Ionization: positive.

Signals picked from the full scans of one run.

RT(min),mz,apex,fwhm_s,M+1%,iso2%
2.02,231.907,1.1e4,104,-,-
2.02,77.037,8.9e3,2,-,-
2.02,100.110,8.2e3,2,-,-
2.02,558.279,6.4e3,1,-,-
2.02,192.939,5.2e3,2,-,-
2.02,229.143,5.1e3,5,-,-
2.02,216.950,4.5e3,2,-,-
2.02,122.096,3.4e3,2,-,-
2.02,255.010,3.3e3,11,-,-
2.02,274.968,3.3e3,3,-,-
2.02,307.907,3.1e3,11,-,-
2.03,257.975,7.3e3,8,-,-
2.03,154.990,6.3e3,107,-,-
2.03,272.676,4.9e3,1,-,-
2.03,332.195,3.2e3,3,-,-
2.04,353.191,3.9e3,2,27,-
2.05,129.979,4.9e3,31,-,-
2.05,169.045,4.6e3,93,-,-
2.06,472.239,8.1e3,3,28,-
2.06,70.013,5.8e3,138,-,-
2.06,218.974,5.2e3,15,-,-
2.06,202.013,5.6e3,121,-,-
2.07,370.208,1.3e4,2,39,-
2.07,220.026,4.0e3,3,-,-
2.07,295.128,3.3e3,2,-,-
2.07,389.182,3.2e3,2,-,-
2.07,218.151,7.9e3,9,-,-
2.07,547.227,6.2e3,2,55,-
2.07,558.217,4.8e3,2,60,-
2.07,525.242,2.9e3,2,-,-
2.08,218.148,7.6e3,3,-,-
2.08,176.554,5.0e3,74,-,-
2.09,173.928,3.6e3,96,-,-
2.09,403.714,3.8e3,2,63,-
2.10,255.942,1.3e4,11,-,-
2.10,302.195,5.5e3,2,-,-
2.10,331.135,7.4e3,2,-,-
2.10,347.861,4.2e3,2,60,-
2.10,354.530,2.9e3,2,-,-
2.11,344.601,8.6e3,2,-,-
2.11,242.100,8.4e3,2,-,-
2.11,383.023,4.9e3,2,-,-
2.11,138.542,3.4e3,2,-,-
2.11,195.123,4.8e3,2,-,-
2.11,150.050,4.2e3,2,-,-
2.11,650.250,3.1e3,2,-,-
2.12,185.022,8.1e3,31,-,-
2.13,377.688,3.6e3,2,-,-
2.14,384.114,1.4e4,2,20,-
2.15,409.169,3.6e3,2,38,-
2.15,325.665,7.9e3,2,36,-
2.15,247.128,7.2e3,3,-,-
2.15,282.903,2.9e3,9,-,-
2.16,255.945,1.3e4,6,-,-
2.16,220.023,3.5e3,5,-,-
2.16,118.122,7.2e3,22,-,-
2.16,145.005,3.1e3,3,-,-
2.17,255.010,3.2e3,3,-,-
2.17,506.261,2.0e4,2,-,-
2.17,506.659,1.9e4,2,-,-
2.17,632.572,1.0e4,2,86,-
2.17,506.863,9.2e3,3,-,-
2.17,422.220,8.4e3,3,-,-
2.17,257.975,7.2e3,5,-,-
2.17,642.305,3.5e3,2,-,-
2.17,513.850,3.2e3,2,-,-
2.17,642.057,2.9e3,1,90,-
2.18,128.019,1.6e4,208,-,-
2.18,632.824,1.3e4,3,40,-
2.18,633.068,8.5e3,2,-,-
2.18,218.151,7.9e3,23,-,-
2.18,422.054,7.2e3,2,93,-
2.18,272.173,6.0e3,3,-,-
2.18,514.053,3.9e3,2,-,-
2.18,547.214,3.7e3,2,-,-
2.18,642.313,3.4e3,3,-,-
2.18,507.061,3.8e3,3,-,-
2.18,256.954,2.9e3,2,-,-
2.19,528.243,4.4e3,2,25,-
2.19,365.150,4.1e3,2,-,-
2.20,126.102,4.6e3,119,-,-
2.20,145.000,3.0e3,11,-,-
2.20,331.508,4.3e3,3,72,-
2.21,255.942,1.4e4,4,-,-
2.21,331.503,3.3e3,3,-,-
2.21,405.135,4.6e3,2,-,-
2.22,524.756,5.8e3,2,-,-
2.22,417.242,5.5e3,2,-,-
2.22,386.701,3.2e3,2,56,-
2.22,380.122,3.0e3,2,-,-
2.22,173.082,2.9e3,2,-,-
2.22,297.169,1.5e4,2,34,-
2.22,233.155,1.1e4,3,-,-
2.22,345.211,8.6e3,2,35,-
2.22,195.966,3.1e3,2,-,-
2.23,345.215,8.7e3,2,-,-
2.23,561.285,3.8e3,2,-,-
2.23,365.212,1.1e4,2,41,-
2.23,300.123,9.0e3,2,49,-
2.23,449.675,5.2e3,2,-,-
